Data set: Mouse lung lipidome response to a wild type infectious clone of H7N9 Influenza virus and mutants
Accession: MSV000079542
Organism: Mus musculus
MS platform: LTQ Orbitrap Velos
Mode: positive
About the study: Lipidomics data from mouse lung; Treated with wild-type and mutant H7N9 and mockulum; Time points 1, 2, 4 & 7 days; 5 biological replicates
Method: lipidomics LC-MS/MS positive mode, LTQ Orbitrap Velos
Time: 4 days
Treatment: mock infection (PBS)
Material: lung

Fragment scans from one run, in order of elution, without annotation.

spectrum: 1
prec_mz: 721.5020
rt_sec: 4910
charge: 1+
mz: [582.4181, 568.9909, 523.7320, 483.4216, 374.2180, 336.9141, 291.1928, 192.8695, 185.0761, 184.0721, 181.0811, 141.0106, 123.0406, 93.9606]
intensity: [6, 7, 6, 6, 5, 5, 6, 8, 15, 100, 7, 5, 7, 6]

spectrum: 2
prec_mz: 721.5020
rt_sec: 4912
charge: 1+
mz: [704.3014, 703.3958, 686.7500, 685.9458, 676.7557, 663.5432, 661.5765, 647.5809, 636.5327, 633.4640, 623.5243, 591.4614, 589.5071, 575.1710, 561.5562, 531.4539, 485.3277, 451.4102]
intensity: [35, 100, 12, 20, 11, 14, 71, 17, 12, 11, 12, 17, 14, 22, 10, 19, 20, 10]

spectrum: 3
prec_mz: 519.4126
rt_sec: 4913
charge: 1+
mz: [503.1434, 502.3661, 501.4574, 500.5780, 484.3066, 483.4458, 473.6854, 461.4507, 459.3594, 457.4062, 445.3228, 420.3641, 387.2475, 313.1885, 281.0288, 255.0440, 151.1452, 123.0989]
intensity: [12, 25, 100, 8, 9, 15, 8, 27, 33, 10, 16, 10, 8, 14, 9, 8, 5, 6]

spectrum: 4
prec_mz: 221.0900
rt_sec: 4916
mz: [221.0865, 179.1046, 179.0403, 175.1110, 161.0951, 161.0298, 160.9259, 136.9937, 132.9986, 118.9831, 116.9675, 104.9676, 102.9520, 90.9519]
intensity: [100, 1, 18, 1, 1, 49, 3, 2, 5, 76, 6, 8, 3, 2]

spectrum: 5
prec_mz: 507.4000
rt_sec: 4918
mz: [490.3716, 489.4710, 477.5174, 471.4567, 463.3208, 462.3708, 461.4246, 449.7593, 448.4205, 447.2878, 445.3886, 433.4591, 419.2398, 405.3000, 389.3836, 277.2407, 265.1858, 253.0935]
intensity: [10, 100, 3, 11, 4, 83, 15, 31, 12, 26, 4, 4, 11, 4, 4, 4, 4, 3]

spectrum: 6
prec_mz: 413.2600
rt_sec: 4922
mz: [396.3169, 395.2325, 377.2648, 371.1672, 367.3029, 355.1661, 353.1124, 339.2657, 325.1093, 313.2188, 301.1130, 283.1619, 281.1174, 269.1635, 255.2380, 223.1282, 209.0556, 129.1178]
intensity: [23, 90, 11, 43, 9, 14, 30, 9, 24, 10, 100, 20, 18, 40, 42, 15, 15, 11]

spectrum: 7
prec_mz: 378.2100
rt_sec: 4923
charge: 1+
mz: [361.2190, 360.2832, 359.2860, 343.2328, 336.1448, 333.1421, 321.1867, 320.1556, 319.1714, 318.2335, 317.2087, 195.1663, 157.1168, 115.0747, 110.9934, 100.1364, 99.0653, 97.0882]
intensity: [62, 100, 18, 8, 7, 7, 7, 17, 18, 23, 10, 8, 7, 15, 8, 9, 12, 13]

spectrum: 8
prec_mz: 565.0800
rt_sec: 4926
mz: [548.4255, 547.4949, 546.4871, 529.5052, 519.5674, 507.3443, 505.3695, 503.5078, 491.3528, 477.3594, 447.4200, 403.2549, 393.3238, 371.0241, 327.2266, 319.1805, 309.3448, 281.3381]
intensity: [33, 100, 65, 15, 13, 18, 54, 9, 14, 10, 10, 9, 10, 98, 10, 9, 17, 13]

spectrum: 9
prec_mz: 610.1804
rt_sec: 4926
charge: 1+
mz: [489.0495, 418.9929, 415.0349, 400.9822, 355.0679, 344.9740, 311.2914, 299.0603, 285.0081, 283.2618, 281.0497, 266.9975, 239.0935, 225.0421, 221.0829, 167.0548, 149.0441, 100.1116]
intensity: [2, 6, 9, 14, 100, 6, 2, 20, 38, 11, 16, 5, 14, 3, 30, 4, 18, 4]

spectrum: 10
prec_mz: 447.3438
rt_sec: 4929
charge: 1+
mz: [431.1238, 307.1916, 289.1453, 287.1181, 167.0399, 148.9503, 141.0734, 99.0750, 85.1137, 83.1143]
intensity: [2, 34, 100, 1, 1, 6, 74, 17, 17, 2]

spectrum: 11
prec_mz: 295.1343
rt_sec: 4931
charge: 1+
mz: [278.1986, 277.1703, 276.3461, 267.2482, 259.1954, 253.1497, 251.1858, 249.1662, 237.9530, 237.0334, 235.0617, 221.1326, 207.0507, 159.1403, 157.0622, 149.1089, 137.1134, 123.0939]
intensity: [7, 100, 5, 6, 10, 9, 5, 7, 4, 84, 16, 6, 4, 4, 5, 8, 5, 9]

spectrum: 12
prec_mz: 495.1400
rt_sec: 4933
mz: [478.3751, 477.3618, 476.3911, 459.4648, 450.4499, 449.4374, 440.0105, 439.2065, 437.3672, 435.2563, 421.1561, 407.1874, 395.2744, 383.0927, 291.2090, 258.9769]
intensity: [2, 10, 5, 2, 2, 1, 1, 37, 2, 4, 2, 1, 1, 2, 1, 100]

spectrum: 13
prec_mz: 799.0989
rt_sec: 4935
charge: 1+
mz: [782.6870, 781.8218, 780.7448, 763.8540, 756.7422, 755.7229, 741.7998, 740.6710, 739.6278, 738.6102, 725.5944, 711.8522, 657.8142, 605.2146, 569.5615, 547.5608, 428.9695, 184.0547]
intensity: [11, 87, 52, 9, 10, 14, 10, 35, 100, 16, 12, 21, 9, 13, 10, 11, 19, 14]

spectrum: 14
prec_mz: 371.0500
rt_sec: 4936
mz: [355.1404, 354.1637, 353.1581, 352.2904, 335.2535, 328.9962, 313.1437, 311.1647, 294.9686, 283.1745, 268.3150, 259.1305, 255.1766, 241.0947, 237.0616, 194.9686, 147.0517, 129.0639]
intensity: [39, 9, 51, 12, 6, 100, 8, 12, 10, 5, 8, 82, 5, 29, 5, 24, 24, 26]

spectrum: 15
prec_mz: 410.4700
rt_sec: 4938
mz: [393.2886, 392.2920, 375.3163, 374.3961, 369.1516, 368.2809, 353.1505, 352.2357, 351.2118, 350.3351, 347.1544, 323.1922, 280.1707, 265.1755, 216.9360, 164.0284, 122.9147, 100.1305]
intensity: [74, 96, 12, 11, 9, 7, 7, 13, 8, 25, 6, 7, 6, 7, 100, 9, 7, 13]

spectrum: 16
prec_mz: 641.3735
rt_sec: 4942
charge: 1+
mz: [624.6585, 623.5829, 622.9517, 606.5708, 605.5296, 583.4026, 581.3141, 567.4713, 565.4729, 542.3296, 469.3937, 441.3342, 349.3313, 312.3068, 311.3017, 283.2739, 255.1284, 195.0169]
intensity: [49, 100, 34, 13, 21, 23, 34, 19, 12, 10, 19, 11, 13, 14, 10, 43, 14, 37]

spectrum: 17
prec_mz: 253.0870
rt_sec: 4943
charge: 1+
mz: [235.1657, 217.1562, 211.1510, 211.0298, 195.0994, 195.0350, 179.0666, 168.9832, 150.9729, 149.1319, 132.9624, 126.9365, 123.0802, 116.9675, 109.1009, 108.9261, 100.1118, 95.0853]
intensity: [4, 3, 3, 18, 5, 6, 4, 100, 6, 4, 20, 14, 3, 9, 4, 66, 8, 3]

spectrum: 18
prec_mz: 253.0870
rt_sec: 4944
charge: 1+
mz: [236.2927, 235.1805, 217.1916, 211.8851, 211.0358, 210.1670, 207.1410, 197.1660, 195.0824, 193.0451, 179.1165, 175.1770, 169.0529, 165.2049, 153.1580, 151.0933, 137.1523, 123.1058]
intensity: [2, 62, 14, 3, 100, 3, 9, 6, 20, 17, 4, 3, 10, 3, 2, 3, 3, 4]

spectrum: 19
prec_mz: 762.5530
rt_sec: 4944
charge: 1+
mz: [663.4504, 607.3879, 551.3251, 495.2632, 185.0758, 184.0723, 124.9994, 100.1117]
intensity: [3, 11, 14, 7, 3, 73, 1, 100]

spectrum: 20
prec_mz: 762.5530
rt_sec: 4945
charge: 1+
mz: [745.7211, 744.6429, 744.0111, 727.7195, 726.4558, 719.5663, 717.6953, 704.5973, 702.5800, 664.9572, 664.0603, 663.4480, 621.4608, 607.4088, 577.4368, 506.1917, 505.3254, 183.9860]
intensity: [5, 6, 2, 1, 1, 1, 1, 2, 2, 2, 5, 100, 2, 7, 5, 1, 1, 16]

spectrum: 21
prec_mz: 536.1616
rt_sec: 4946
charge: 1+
mz: [503.1057, 476.8692, 417.8552, 415.0347, 359.0267, 344.9745, 341.0164, 326.9641, 299.0603, 281.0498, 239.0940, 225.0419, 223.0621, 221.0834, 167.0546, 149.0441, 147.0648, 100.1117]
intensity: [3, 4, 5, 44, 15, 23, 10, 6, 100, 77, 6, 4, 10, 13, 14, 55, 4, 6]

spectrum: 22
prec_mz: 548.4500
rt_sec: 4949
mz: [531.3850, 530.4600, 529.6406, 513.3073, 512.5173, 503.3583, 491.0586, 490.2052, 489.3263, 488.4202, 475.3780, 474.3399, 460.3506, 449.3761, 448.2333, 418.2744, 306.1170, 305.0574]
intensity: [61, 100, 16, 20, 12, 10, 12, 24, 12, 26, 15, 10, 10, 30, 23, 19, 13, 14]

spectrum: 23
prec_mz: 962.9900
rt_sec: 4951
mz: [945.8505, 944.9215, 928.0844, 927.0818, 917.7429, 905.0198, 902.7996, 900.0116, 880.6993, 862.8047, 828.8785, 759.7272, 698.5404, 695.5472, 617.6001, 567.4891, 351.1902, 325.3359]
intensity: [100, 42, 50, 11, 12, 45, 36, 12, 10, 10, 12, 10, 10, 14, 9, 11, 9, 9]

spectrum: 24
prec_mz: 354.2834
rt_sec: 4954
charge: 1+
mz: [337.2171, 336.3980, 335.3922, 294.1967, 175.0678, 103.0646]
intensity: [31, 8, 1, 1, 71, 100]

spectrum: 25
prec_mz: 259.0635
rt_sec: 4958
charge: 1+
mz: [242.1244, 241.1957, 231.1768, 227.2573, 216.9347, 215.1206, 213.1992, 203.0389, 201.1498, 199.1743, 189.0713, 184.0315, 177.1843, 175.0891, 156.9866, 151.9643, 147.1076, 112.9882]
intensity: [36, 100, 24, 13, 88, 24, 20, 17, 14, 53, 20, 10, 11, 9, 17, 9, 16, 13]

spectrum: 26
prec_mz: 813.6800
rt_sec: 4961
mz: [796.7729, 795.6415, 777.7063, 756.5725, 755.5603, 754.7982, 753.7611, 728.5502, 726.3435, 715.5720, 673.6808, 630.9536, 628.5696, 627.5626, 618.7802, 207.9571, 184.8170, 184.0028]
intensity: [6, 42, 2, 5, 2, 7, 8, 2, 2, 3, 5, 3, 32, 4, 2, 2, 3, 100]

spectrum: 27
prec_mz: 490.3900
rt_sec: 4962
mz: [473.4258, 472.5021, 471.4330, 455.2108, 454.3854, 450.0434, 448.3736, 445.4507, 444.8135, 435.3197, 433.3205, 432.3114, 431.3774, 430.3572, 427.3930, 403.4378, 402.2954, 391.3759]
intensity: [52, 100, 9, 19, 15, 9, 7, 30, 10, 9, 10, 13, 10, 28, 12, 9, 12, 59]

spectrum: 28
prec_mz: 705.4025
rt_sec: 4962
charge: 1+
mz: [589.6697, 579.3538, 529.0210, 469.3273, 453.2184, 435.3145, 408.1303, 259.0631, 245.9494, 239.1240, 197.0781, 184.0721, 181.0829, 123.0406]
intensity: [5, 15, 5, 31, 11, 5, 4, 100, 4, 8, 7, 51, 7, 6]

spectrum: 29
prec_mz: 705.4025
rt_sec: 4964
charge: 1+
mz: [687.7088, 686.6564, 646.8696, 645.5312, 631.4122, 617.4401, 589.5822, 579.3710, 575.3362, 573.4546, 559.4811, 515.4606, 491.4729, 470.1732, 469.3272, 459.8694, 258.9686, 184.0878]
intensity: [19, 5, 4, 13, 5, 3, 3, 14, 3, 2, 3, 2, 2, 4, 100, 2, 55, 4]

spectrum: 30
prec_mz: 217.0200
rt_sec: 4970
mz: [200.1080, 199.0956, 189.1023, 175.8968, 175.0610, 174.0907, 173.1072, 161.1581, 159.0743, 158.0557, 157.1071, 156.0078, 154.9907, 147.1291, 141.0152, 135.1619, 129.1586, 115.0905]
intensity: [15, 100, 9, 44, 30, 6, 67, 11, 24, 27, 100, 6, 48, 16, 5, 5, 5, 9]

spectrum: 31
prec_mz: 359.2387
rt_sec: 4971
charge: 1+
mz: [342.2336, 341.1892, 332.2760, 324.0956, 317.1656, 316.2158, 303.2405, 301.0905, 299.2467, 285.1326, 271.0984, 243.2531, 237.0329, 211.0980, 148.9124, 137.0987, 122.9788, 100.0741]
intensity: [36, 100, 8, 10, 14, 10, 11, 26, 31, 19, 29, 9, 8, 20, 7, 12, 9, 11]

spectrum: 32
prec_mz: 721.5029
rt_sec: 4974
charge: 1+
mz: [704.5845, 703.5403, 687.4830, 685.5498, 675.6514, 664.5889, 663.2072, 661.5181, 623.5447, 605.5359, 597.5201, 591.4004, 547.2959, 515.1912, 491.2437, 435.3661, 353.2712, 184.0941]
intensity: [13, 100, 8, 7, 12, 11, 10, 58, 10, 9, 8, 13, 9, 8, 7, 9, 7, 15]

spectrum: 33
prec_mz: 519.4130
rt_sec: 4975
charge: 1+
mz: [503.1392, 502.3747, 501.4395, 500.5450, 483.4297, 461.3242, 459.2930, 445.2997, 443.2745, 431.4077, 420.4014, 387.2906, 371.3273, 327.2286, 313.2409, 255.1251, 253.2230, 195.1101]
intensity: [11, 28, 100, 9, 11, 22, 28, 17, 11, 12, 11, 10, 9, 8, 13, 7, 8, 9]

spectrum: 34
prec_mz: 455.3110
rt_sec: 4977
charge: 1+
mz: [438.3423, 437.3564, 419.3097, 413.2770, 409.4232, 399.2625, 397.2616, 395.2592, 381.3157, 367.2892, 339.2320, 329.2848, 325.3257, 315.2541, 281.2182, 269.2303, 267.0756, 209.1350]
intensity: [31, 100, 14, 13, 12, 10, 23, 32, 16, 25, 9, 20, 21, 16, 11, 11, 21, 17]

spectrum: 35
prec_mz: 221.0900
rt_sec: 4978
mz: [221.0865, 203.1778, 203.1412, 179.1048, 179.0402, 175.1109, 161.1316, 161.0947, 161.0297, 160.9258, 136.9936, 132.9986, 118.9831, 116.9675, 104.9675, 102.9519, 90.9519]
intensity: [100, 1, 1, 1, 16, 1, 1, 1, 49, 3, 2, 4, 76, 6, 9, 3, 2]

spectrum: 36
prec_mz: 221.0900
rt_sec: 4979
mz: [204.1146, 203.1650, 193.1666, 179.1058, 177.1747, 175.1413, 165.0531, 163.0719, 162.0936, 161.0519, 147.1337, 137.1495, 134.9911, 133.0081, 130.9542, 123.1240, 121.1017, 108.9999]
intensity: [6, 100, 9, 15, 4, 14, 8, 21, 3, 26, 9, 5, 4, 4, 3, 5, 3, 6]

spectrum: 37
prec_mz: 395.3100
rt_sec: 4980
mz: [378.1968, 377.2787, 359.2616, 351.2774, 337.1410, 335.1701, 319.1202, 307.2541, 235.2032, 193.1634, 191.1723, 179.1456, 165.0612, 151.1113, 137.1203, 125.0557, 123.0680, 109.0892]
intensity: [20, 100, 20, 8, 10, 28, 6, 13, 6, 8, 6, 6, 10, 15, 9, 7, 12, 7]

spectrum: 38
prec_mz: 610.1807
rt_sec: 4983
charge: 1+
mz: [418.9934, 415.0349, 400.9826, 355.0679, 344.9733, 311.2906, 299.0602, 285.0081, 283.2618, 281.0496, 266.9973, 255.2301, 239.0936, 225.0420, 221.0830, 167.0544, 149.0440, 100.1117]
intensity: [7, 9, 11, 100, 5, 1, 18, 29, 9, 14, 5, 2, 12, 3, 27, 3, 15, 4]

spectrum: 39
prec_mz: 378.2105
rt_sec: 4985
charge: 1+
mz: [361.2141, 360.2716, 359.4096, 343.2456, 342.2902, 333.2169, 320.2142, 319.1680, 318.1924, 290.2980, 279.3052, 222.2367, 195.0764, 157.1195, 113.0867, 111.1183, 99.1220, 97.1305]
intensity: [63, 100, 21, 22, 9, 9, 14, 21, 20, 9, 11, 9, 8, 9, 8, 10, 16, 17]

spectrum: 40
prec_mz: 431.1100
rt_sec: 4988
mz: [361.0253, 359.0273, 343.0129, 320.9174, 318.9210, 316.9245, 311.2921, 227.0403, 210.9489, 208.9518, 149.0441, 100.1115, 98.9838]
intensity: [4, 1, 3, 6, 3, 6, 2, 2, 17, 34, 2, 2, 100]

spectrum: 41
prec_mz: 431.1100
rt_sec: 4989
mz: [414.2962, 413.2937, 412.3536, 395.3661, 373.2042, 371.2963, 357.2993, 343.0308, 342.0915, 341.0896, 321.9971, 320.9542, 319.8955, 318.9166, 311.3599, 237.0774, 210.9619, 208.9559]
intensity: [4, 23, 4, 4, 5, 7, 2, 16, 3, 3, 6, 100, 4, 51, 3, 38, 7, 12]

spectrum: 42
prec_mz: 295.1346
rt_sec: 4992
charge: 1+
mz: [278.2634, 277.2249, 267.3026, 263.2433, 259.1913, 253.2444, 251.2419, 241.2328, 237.1068, 235.1217, 221.0049, 207.1563, 195.2251, 183.0879, 178.9353, 165.1784, 137.1442, 123.0655]
intensity: [8, 91, 6, 5, 11, 8, 5, 6, 100, 15, 7, 6, 5, 4, 5, 4, 8, 10]

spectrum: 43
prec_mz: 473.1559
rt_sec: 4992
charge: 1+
mz: [417.2159, 361.1561, 325.1612, 305.0901, 296.9412, 281.1367, 267.1186, 255.1183, 237.0817, 209.0775, 197.0768, 195.0347, 193.0824, 181.0823, 123.0799, 123.0410, 116.9674, 103.0749]
intensity: [8, 16, 5, 4, 8, 4, 8, 4, 13, 8, 4, 100, 4, 9, 4, 9, 37, 18]

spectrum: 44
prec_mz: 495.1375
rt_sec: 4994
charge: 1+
mz: [439.2007, 383.1383, 327.0760, 259.0634, 217.0174, 100.1117]
intensity: [31, 14, 3, 100, 1, 2]

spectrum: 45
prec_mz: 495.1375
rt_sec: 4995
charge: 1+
mz: [478.3524, 477.4159, 476.4121, 459.5007, 450.4639, 449.3669, 439.2215, 437.3342, 435.3711, 434.4406, 421.3521, 383.2798, 259.0418]
intensity: [1, 8, 4, 2, 1, 2, 34, 3, 4, 2, 1, 1, 100]

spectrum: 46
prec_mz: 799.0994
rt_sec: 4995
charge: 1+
mz: [739.5498, 617.7664, 593.5840, 454.1407, 429.0633, 428.0681, 427.0596, 413.4101, 412.3764, 404.4188, 314.9213, 253.1430, 248.8517, 184.0722, 181.0827, 146.9806, 100.1120, 97.9223]
intensity: [24, 8, 10, 8, 59, 12, 9, 8, 8, 7, 13, 9, 7, 100, 9, 19, 14, 7]

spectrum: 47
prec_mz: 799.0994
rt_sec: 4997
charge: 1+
mz: [781.7756, 780.7751, 756.7495, 755.5625, 741.6926, 740.7448, 739.6542, 738.8152, 737.9155, 711.8929, 711.1257, 699.4929, 667.5566, 650.9493, 605.0505, 525.4894, 393.1073, 184.0812]
intensity: [100, 68, 14, 21, 17, 55, 99, 35, 12, 13, 13, 12, 13, 17, 31, 13, 12, 17]

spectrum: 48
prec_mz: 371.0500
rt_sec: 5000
mz: [355.0599, 354.1932, 353.1525, 352.2951, 328.9519, 325.2794, 313.2109, 310.9246, 294.9840, 283.2351, 259.1516, 255.0728, 241.0125, 237.0879, 194.9728, 147.0039, 129.0813, 111.1023]
intensity: [38, 6, 36, 12, 100, 4, 3, 14, 13, 4, 69, 5, 26, 4, 20, 18, 22, 4]

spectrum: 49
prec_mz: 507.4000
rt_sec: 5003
mz: [490.5925, 489.4365, 471.4618, 463.2971, 462.3303, 461.4395, 459.3470, 449.7982, 448.4827, 447.4062, 446.7533, 445.4803, 433.3287, 419.3800, 377.2914, 349.3223, 335.2382, 253.1818]
intensity: [11, 100, 17, 8, 69, 13, 4, 28, 11, 30, 6, 5, 7, 8, 5, 4, 4, 4]

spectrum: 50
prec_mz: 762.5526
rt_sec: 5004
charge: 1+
mz: [663.4496, 607.3878, 551.3254, 495.2634, 186.0767, 185.0763, 184.0723, 124.9991, 100.1117]
intensity: [3, 12, 15, 9, 1, 3, 75, 1, 100]

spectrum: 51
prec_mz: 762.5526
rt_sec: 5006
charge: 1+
mz: [745.6484, 744.4941, 716.6074, 704.7365, 702.7074, 701.7815, 664.7040, 663.4772, 621.7018, 607.3673, 577.5999, 505.1020, 183.9953]
intensity: [3, 14, 1, 2, 5, 1, 1, 100, 1, 11, 4, 2, 16]

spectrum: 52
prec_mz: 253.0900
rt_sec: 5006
mz: [235.1666, 217.1568, 211.1513, 211.0296, 195.0992, 195.0348, 193.0193, 179.0667, 168.9830, 150.9729, 149.1315, 132.9622, 126.9364, 123.0798, 116.9673, 109.1006, 108.9260, 100.1116]
intensity: [4, 3, 3, 24, 4, 6, 3, 4, 100, 5, 2, 17, 11, 2, 4, 3, 46, 5]

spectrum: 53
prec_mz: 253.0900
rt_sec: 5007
mz: [236.0797, 235.1368, 217.1251, 210.9356, 207.1720, 197.0695, 196.1738, 195.0206, 193.0536, 179.0788, 177.1828, 175.0103, 168.9394, 137.0994, 125.1320, 123.0454, 100.1282, 95.0942]
intensity: [6, 55, 16, 100, 7, 5, 2, 16, 14, 4, 3, 2, 8, 2, 2, 4, 3, 2]

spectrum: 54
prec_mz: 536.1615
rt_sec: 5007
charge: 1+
mz: [503.1043, 476.8697, 417.8559, 415.0345, 359.0269, 344.9746, 341.0163, 326.9636, 299.0603, 281.0498, 239.0939, 225.0414, 223.0621, 221.0829, 167.0545, 149.0441, 147.0648, 100.1117]
intensity: [2, 4, 5, 45, 15, 24, 10, 7, 100, 81, 6, 4, 10, 11, 12, 59, 4, 6]

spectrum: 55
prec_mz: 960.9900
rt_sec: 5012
mz: [952.0643, 943.8883, 942.8674, 926.9150, 925.8641, 925.0360, 917.8647, 916.4969, 902.9847, 900.9487, 844.8876, 833.7427, 831.4470, 829.8831, 756.7073, 661.5883, 639.1857, 309.2259]
intensity: [11, 100, 49, 8, 31, 13, 5, 5, 19, 20, 6, 6, 8, 5, 5, 8, 5, 8]

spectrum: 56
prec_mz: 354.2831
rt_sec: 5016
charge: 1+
mz: [337.2255, 336.3516, 335.3392, 175.0520, 119.0172, 103.0474]
intensity: [31, 7, 2, 71, 1, 100]

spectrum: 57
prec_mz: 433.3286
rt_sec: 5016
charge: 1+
mz: [416.3127, 415.3196, 375.2718, 373.2854, 322.8772, 321.8119, 320.8473, 318.8681, 307.1346, 293.1258, 289.0277, 275.0462, 210.9833, 208.8493, 148.9299, 141.0427, 127.0470, 85.0800]
intensity: [8, 20, 4, 5, 39, 4, 52, 8, 24, 29, 100, 100, 7, 5, 19, 68, 59, 32]

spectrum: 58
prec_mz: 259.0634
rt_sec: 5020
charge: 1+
mz: [242.0930, 241.1748, 216.9919, 216.0927, 215.2596, 214.2123, 213.1377, 203.1736, 201.1073, 200.0290, 199.0867, 187.1360, 183.1772, 177.0358, 175.1122, 156.9173, 147.0516, 109.0770]
intensity: [29, 100, 55, 7, 9, 6, 13, 8, 10, 12, 28, 14, 5, 10, 20, 24, 8, 8]

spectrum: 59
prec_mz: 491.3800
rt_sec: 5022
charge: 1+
mz: [482.9574, 474.3095, 473.3237, 455.2101, 450.1108, 447.3196, 446.3325, 445.4209, 435.2726, 433.2506, 432.1131, 431.2524, 417.2973, 403.2918, 392.2251, 329.1437, 319.2098, 255.1009]
intensity: [12, 17, 100, 14, 11, 7, 6, 7, 19, 13, 5, 33, 14, 15, 12, 8, 7, 6]

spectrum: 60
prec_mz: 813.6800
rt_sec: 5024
mz: [796.7172, 795.7595, 795.0894, 777.7131, 769.5391, 755.7367, 754.7510, 753.6624, 753.0179, 739.6362, 728.6332, 725.4810, 697.6619, 673.6869, 628.5851, 627.6035, 619.3231, 183.9979]
intensity: [4, 42, 8, 5, 2, 7, 6, 11, 3, 3, 3, 6, 3, 3, 27, 5, 3, 100]

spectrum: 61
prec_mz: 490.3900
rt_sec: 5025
mz: [473.3306, 472.3203, 462.4793, 455.3551, 454.3098, 449.9991, 445.3725, 434.8829, 433.3744, 432.5013, 431.7549, 430.4897, 427.2460, 402.2645, 391.2856, 390.1799, 360.1522, 123.1609]
intensity: [92, 100, 7, 24, 19, 14, 46, 11, 13, 21, 17, 34, 11, 11, 97, 8, 10, 7]

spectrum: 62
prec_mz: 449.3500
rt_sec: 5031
mz: [433.0975, 432.3095, 431.3447, 413.4067, 391.2031, 389.3419, 361.3138, 309.1480, 308.2023, 307.1445, 291.1201, 290.1261, 289.0328, 143.0623, 142.0378, 141.0647, 100.0750, 99.0967]
intensity: [14, 18, 94, 9, 21, 30, 12, 41, 30, 10, 100, 93, 39, 18, 66, 82, 17, 23]

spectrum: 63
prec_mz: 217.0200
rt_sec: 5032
mz: [200.1786, 199.0536, 189.1617, 185.0894, 183.0738, 176.0477, 175.0695, 173.0823, 171.1998, 161.1768, 159.2023, 157.9617, 157.0602, 155.1330, 147.1508, 143.1389, 133.1207, 115.0590]
intensity: [13, 76, 10, 9, 9, 44, 24, 82, 6, 12, 11, 21, 100, 48, 14, 7, 7, 7]

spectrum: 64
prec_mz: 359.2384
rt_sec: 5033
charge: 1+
mz: [359.2345, 342.1980, 341.2231, 323.2849, 317.1471, 314.2007, 313.3104, 303.2833, 301.1679, 299.1812, 295.1771, 285.0677, 271.1787, 255.1269, 237.2520, 211.1636, 137.0256, 123.0771]
intensity: [87, 57, 100, 12, 18, 10, 19, 11, 12, 18, 12, 20, 21, 7, 8, 16, 9, 7]

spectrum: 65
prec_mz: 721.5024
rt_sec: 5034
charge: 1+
mz: [707.1655, 665.8331, 519.5834, 503.2568, 426.8036, 349.7186, 283.0783, 185.0764, 184.0722, 181.0814, 134.9788, 103.8718, 102.9321, 100.1122]
intensity: [5, 4, 5, 5, 5, 5, 5, 10, 100, 11, 6, 5, 4, 6]

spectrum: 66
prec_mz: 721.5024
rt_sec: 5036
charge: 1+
mz: [704.7737, 703.6229, 702.7715, 663.5099, 661.5100, 647.5266, 643.6693, 633.5330, 605.6016, 591.4329, 589.5286, 561.4656, 547.4733, 533.5344, 489.6633, 485.2839, 255.1279, 184.0236]
intensity: [19, 100, 22, 24, 59, 17, 12, 27, 11, 28, 22, 11, 13, 16, 21, 14, 14, 16]

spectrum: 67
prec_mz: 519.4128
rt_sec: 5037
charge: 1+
mz: [503.3379, 502.4723, 501.4305, 500.4893, 483.3754, 473.5707, 461.3387, 459.2953, 457.3429, 445.3022, 431.3573, 420.3869, 389.3554, 387.3400, 327.1876, 313.0750, 281.0880, 255.1096]
intensity: [9, 21, 100, 11, 13, 11, 31, 36, 11, 19, 10, 11, 12, 14, 11, 11, 8, 12]

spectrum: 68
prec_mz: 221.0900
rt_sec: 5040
mz: [221.0867, 203.1420, 179.1048, 179.0404, 161.0949, 161.0299, 160.9260, 136.9937, 132.9987, 118.9832, 116.9676, 104.9676, 102.9521, 90.9520]
intensity: [100, 1, 1, 18, 1, 50, 3, 2, 5, 76, 7, 9, 3, 2]

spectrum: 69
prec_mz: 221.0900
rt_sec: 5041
mz: [212.1971, 204.0896, 203.1062, 184.9906, 179.1707, 177.1263, 175.1648, 165.1326, 163.1581, 161.0390, 159.0755, 151.1579, 134.9674, 133.0902, 121.1508, 119.0603, 111.1176, 95.0891]
intensity: [4, 13, 100, 9, 13, 8, 23, 13, 30, 49, 4, 17, 7, 5, 11, 4, 4, 4]

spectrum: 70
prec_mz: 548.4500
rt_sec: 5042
mz: [532.4104, 531.4628, 530.5221, 529.5859, 513.1019, 491.2242, 490.1060, 488.5263, 485.3581, 475.5508, 460.4742, 449.3585, 448.2216, 418.3399, 417.3067, 348.3423, 306.2672, 305.2512]
intensity: [12, 48, 100, 8, 16, 15, 26, 23, 9, 11, 10, 27, 18, 15, 8, 8, 11, 17]

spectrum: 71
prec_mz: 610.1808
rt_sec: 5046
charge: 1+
mz: [489.0492, 418.9933, 415.0346, 400.9829, 355.0680, 344.9748, 311.2948, 299.0604, 285.0083, 283.2621, 281.0496, 266.9976, 239.0937, 225.0415, 221.0831, 167.0547, 149.0441, 100.1118]
intensity: [2, 7, 11, 13, 100, 5, 2, 20, 31, 10, 16, 4, 14, 3, 31, 2, 18, 3]

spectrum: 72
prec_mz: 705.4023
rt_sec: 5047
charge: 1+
mz: [579.3540, 496.2755, 469.3267, 453.2139, 403.3700, 327.0738, 303.1797, 262.7466, 259.0633, 253.1379, 211.0951, 199.1952, 185.0727, 184.0719, 181.0853, 169.2193, 137.0591, 123.0413]
intensity: [17, 5, 31, 10, 4, 5, 4, 4, 100, 5, 5, 4, 4, 47, 6, 5, 4, 5]

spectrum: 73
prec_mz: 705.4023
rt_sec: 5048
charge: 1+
mz: [688.6065, 687.7226, 687.0479, 675.5243, 669.6178, 659.5833, 647.5799, 645.6904, 631.4297, 617.6001, 579.4141, 575.4689, 573.3560, 475.4780, 469.3456, 453.2873, 259.0401, 184.0524]
intensity: [7, 19, 5, 2, 4, 3, 7, 9, 4, 3, 19, 4, 4, 3, 100, 2, 68, 4]

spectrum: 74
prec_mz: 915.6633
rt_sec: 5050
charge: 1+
mz: [898.7623, 897.7782, 897.0208, 880.0891, 871.8588, 857.9364, 857.2321, 855.7010, 853.8729, 830.7201, 827.9032, 799.6763, 785.5747, 783.7137, 769.6686, 605.4973, 470.2520, 469.3184]
intensity: [4, 10, 6, 1, 1, 2, 7, 7, 2, 2, 2, 1, 2, 2, 2, 2, 2, 100]
